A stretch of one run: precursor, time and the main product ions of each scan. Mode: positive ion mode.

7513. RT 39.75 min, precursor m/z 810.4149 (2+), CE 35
peak;mass;Height
1;666.0540;0.21
2;680.0649;0.81
3;681.0861;0.14
4;722.6141;0.22
5;736.2889;0.99
6;737.0974;1.00
7;787.7875;0.14
8;788.4518;0.12
9;793.1789;0.10
10;801.8027;0.27
11;1065.3909;0.12
12;1164.4229;0.30
13;1165.4932;0.19
14;1221.4443;0.13

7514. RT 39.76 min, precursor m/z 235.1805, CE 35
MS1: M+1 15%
peak;mass;Height
1;86.0393;1.00
2;87.0621;0.07

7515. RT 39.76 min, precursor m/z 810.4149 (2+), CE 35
peak;mass;Height
1;666.1295;0.18
2;680.0552;0.72
3;681.0494;0.17
4;722.3482;0.12
5;736.2769;0.90
6;737.0224;1.00
7;787.8475;0.18
8;788.5767;0.18
9;801.7800;0.39
10;802.4276;0.13
11;1065.3597;0.14
12;1164.5496;0.32
13;1165.5060;0.18
14;1221.4568;0.14

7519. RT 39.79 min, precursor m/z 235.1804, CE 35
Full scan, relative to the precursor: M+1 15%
peak;mass;Height
1;86.0648;1.00
2;87.0137;0.07

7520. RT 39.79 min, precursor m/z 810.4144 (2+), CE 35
peak;mass;Height
1;666.5591;0.11
2;679.8184;0.41
3;680.5064;0.55
4;722.2980;0.10
5;723.1280;0.16
6;736.3648;1.00
7;737.0548;0.91
8;787.7891;0.12
9;788.5987;0.18
10;801.8464;0.45
11;1065.3713;0.12
12;1164.4354;0.30
13;1165.5022;0.19
14;1221.4463;0.11

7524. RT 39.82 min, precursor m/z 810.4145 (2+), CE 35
peak;mass;Height
1;665.8210;0.06
2;666.6253;0.07
3;679.8265;0.32
4;680.5536;0.25
5;722.3371;0.07
6;723.0963;0.09
7;736.6138;1.00
8;737.5582;0.16
9;788.0115;0.14
10;801.7886;0.13
11;1065.4877;0.09
12;1164.4052;0.17
13;1165.5154;0.13
14;1221.4004;0.08

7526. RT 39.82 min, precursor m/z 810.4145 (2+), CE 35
peak;mass;Height
1;666.1381;0.12
2;680.0797;0.48
3;681.1365;0.10
4;722.6395;0.14
5;736.5298;1.00
6;737.5053;0.23
7;787.7874;0.07
8;788.4313;0.12
9;802.0723;0.27
10;1065.3916;0.09
11;1164.4243;0.19
12;1165.4706;0.11
13;1221.4534;0.07
14;1222.4827;0.05

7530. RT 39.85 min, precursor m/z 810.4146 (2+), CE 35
peak;mass;Height
1;680.0892;0.81
2;680.9512;0.22
3;722.3860;0.11
4;723.0863;0.12
5;736.3125;1.00
6;736.9172;0.87
7;737.5722;0.30
8;788.0208;0.24
9;801.7319;0.46
10;802.4517;0.13
11;1065.4341;0.14
12;1164.4457;0.32
13;1165.5004;0.20
14;1221.5266;0.12

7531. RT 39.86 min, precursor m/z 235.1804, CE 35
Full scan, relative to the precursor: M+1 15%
peak;mass;Height
1;86.0417;1.00
2;87.0272;0.06

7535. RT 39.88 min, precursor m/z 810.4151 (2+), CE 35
peak;mass;Height
1;665.8794;0.11
2;666.5502;0.10
3;679.8708;0.48
4;680.5370;0.39
5;722.3326;0.09
6;723.0320;0.12
7;736.3735;1.00
8;737.0359;0.82
9;788.0327;0.24
10;801.7216;0.20
11;1065.3372;0.12
12;1164.4014;0.30
13;1165.5137;0.20
14;1221.4515;0.11

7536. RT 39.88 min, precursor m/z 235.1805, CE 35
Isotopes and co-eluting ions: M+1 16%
peak;mass;Height
1;86.0415;1.00
2;87.0775;0.07

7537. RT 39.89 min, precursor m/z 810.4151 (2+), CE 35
peak;mass;Height
1;665.9800;0.08
2;679.8179;0.24
3;680.5137;0.24
4;722.5945;0.12
5;736.6020;1.00
6;737.5665;0.19
7;787.7886;0.07
8;788.5740;0.10
9;801.7697;0.26
10;802.5511;0.06
11;1065.4364;0.08
12;1164.4375;0.17
13;1165.4644;0.12
14;1221.4854;0.07

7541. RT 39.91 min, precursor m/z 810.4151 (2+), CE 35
peak;mass;Height
1;666.0279;0.12
2;680.0268;0.53
3;681.0375;0.11
4;722.4341;0.07
5;723.1462;0.06
6;736.5848;1.00
7;737.5049;0.18
8;787.7853;0.08
9;788.6279;0.11
10;801.6767;0.14
11;1065.3923;0.10
12;1164.4486;0.19
13;1165.4943;0.11
14;1221.5422;0.09

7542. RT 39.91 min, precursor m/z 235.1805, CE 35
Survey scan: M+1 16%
peak;mass;Height
1;86.0519;1.00
2;87.1280;0.06

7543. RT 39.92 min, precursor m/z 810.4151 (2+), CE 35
peak;mass;Height
1;665.8196;0.07
2;666.5486;0.10
3;679.8220;0.26
4;680.5031;0.29
5;723.0598;0.10
6;736.5967;1.00
7;737.6044;0.25
8;787.8537;0.09
9;788.5435;0.11
10;802.0091;0.31
11;1065.4539;0.07
12;1164.3506;0.19
13;1165.4939;0.12
14;1221.3822;0.06

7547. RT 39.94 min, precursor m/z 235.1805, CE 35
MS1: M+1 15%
peak;mass;Height
1;86.0553;1.00
2;87.0465;0.05

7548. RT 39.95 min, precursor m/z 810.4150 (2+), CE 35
peak;mass;Height
1;666.2526;0.12
2;680.0477;0.44
3;680.9397;0.07
4;722.6221;0.10
5;736.5829;1.00
6;737.3850;0.13
7;738.0709;0.06
8;788.0577;0.15
9;793.2338;0.05
10;801.8983;0.29
11;1065.4703;0.07
12;1164.4567;0.16
13;1165.4489;0.09
14;1221.6349;0.08

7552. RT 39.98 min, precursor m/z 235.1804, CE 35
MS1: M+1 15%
peak;mass;Height
1;86.0319;1.00
2;87.0535;0.06

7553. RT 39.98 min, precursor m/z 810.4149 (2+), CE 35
peak;mass;Height
1;665.9166;0.08
2;680.0621;0.50
3;681.1001;0.11
4;722.6358;0.14
5;736.5887;1.00
6;737.4067;0.17
7;738.0739;0.06
8;788.0682;0.16
9;793.5815;0.06
10;801.8823;0.27
11;1065.4723;0.08
12;1164.4093;0.19
13;1165.4585;0.13
14;1221.4198;0.08

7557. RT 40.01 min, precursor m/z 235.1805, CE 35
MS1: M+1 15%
peak;mass;Height
1;86.0315;1.00
2;87.0510;0.06

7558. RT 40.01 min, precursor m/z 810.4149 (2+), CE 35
peak;mass;Height
1;666.5364;0.12
2;679.7257;0.42
3;680.5428;0.48
4;722.5412;0.17
5;736.3576;1.00
6;737.0624;0.85
7;738.0135;0.09
8;788.0260;0.27
9;801.9559;0.51
10;1065.3623;0.14
11;1164.4491;0.26
12;1165.4685;0.19
13;1221.4751;0.10
14;1222.5032;0.11

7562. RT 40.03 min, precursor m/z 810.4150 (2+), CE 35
peak;mass;Height
1;666.0424;0.14
2;680.0245;0.56
3;681.1509;0.12
4;722.4686;0.10
5;736.5544;1.00
6;737.5784;0.23
7;788.0777;0.14
8;793.3701;0.09
9;801.6937;0.13
10;1065.4993;0.10
11;1066.5334;0.07
12;1164.3832;0.20
13;1165.5295;0.11
14;1221.4893;0.07

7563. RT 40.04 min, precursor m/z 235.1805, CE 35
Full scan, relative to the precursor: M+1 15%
peak;mass;Height
1;86.0515;1.00
2;87.0457;0.06

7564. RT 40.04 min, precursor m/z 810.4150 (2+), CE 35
peak;mass;Height
1;665.8292;0.09
2;666.5594;0.11
3;679.7930;0.38
4;680.5709;0.44
5;722.5899;0.16
6;736.2707;0.78
7;737.1123;1.00
8;788.1423;0.25
9;793.2120;0.08
10;802.0255;0.45
11;1065.4504;0.10
12;1164.4136;0.24
13;1165.4353;0.19
14;1221.4352;0.11

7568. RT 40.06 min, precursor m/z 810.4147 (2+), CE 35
peak;mass;Height
1;665.8043;0.14
2;666.4918;0.11
3;680.0790;0.89
4;681.0250;0.13
5;722.5659;0.21
6;736.3305;1.00
7;737.0449;0.87
8;788.2631;0.28
9;793.7629;0.12
10;801.8611;0.24
11;1065.4203;0.15
12;1164.4481;0.34
13;1165.5194;0.19
14;1221.4586;0.13

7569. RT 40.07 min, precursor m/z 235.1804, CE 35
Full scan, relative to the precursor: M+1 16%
peak;mass;Height
1;86.0348;1.00
2;87.0444;0.04

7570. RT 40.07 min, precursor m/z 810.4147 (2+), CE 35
peak;mass;Height
1;666.0432;0.20
2;679.8104;0.41
3;680.5200;0.48
4;723.1085;0.15
5;736.2785;0.81
6;737.0907;1.00
7;787.8802;0.16
8;788.5680;0.17
9;793.2568;0.10
10;802.0183;0.40
11;1065.4387;0.12
12;1164.3914;0.27
13;1165.4431;0.17
14;1221.5559;0.12

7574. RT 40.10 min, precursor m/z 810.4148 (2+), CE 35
peak;mass;Height
1;666.0486;0.19
2;680.0649;0.83
3;680.9841;0.11
4;722.6822;0.22
5;736.3744;1.00
6;737.1785;0.92
7;788.0917;0.23
8;793.5128;0.11
9;802.1225;0.41
10;1065.3976;0.13
11;1066.4109;0.08
12;1164.4384;0.33
13;1165.4889;0.20
14;1221.5566;0.11

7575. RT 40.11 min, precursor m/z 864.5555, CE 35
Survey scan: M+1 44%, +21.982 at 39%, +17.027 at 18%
peak;mass;Height
1;733.3835;0.05
2;751.3436;0.08
3;819.4295;0.04
4;836.3331;0.05
5;846.3553;1.00
6;847.3683;0.32

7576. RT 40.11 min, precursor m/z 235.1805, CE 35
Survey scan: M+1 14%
peak;mass;Height
1;86.0621;1.00
2;87.0463;0.55
3;166.0757;0.05

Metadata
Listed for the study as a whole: Jatropha curcas, blank sample
Mass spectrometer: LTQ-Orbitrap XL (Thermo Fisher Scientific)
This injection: isolate: KDRI2022_SE15_JC0004; tissue: fruit; organism: Jatropha curcas
Study: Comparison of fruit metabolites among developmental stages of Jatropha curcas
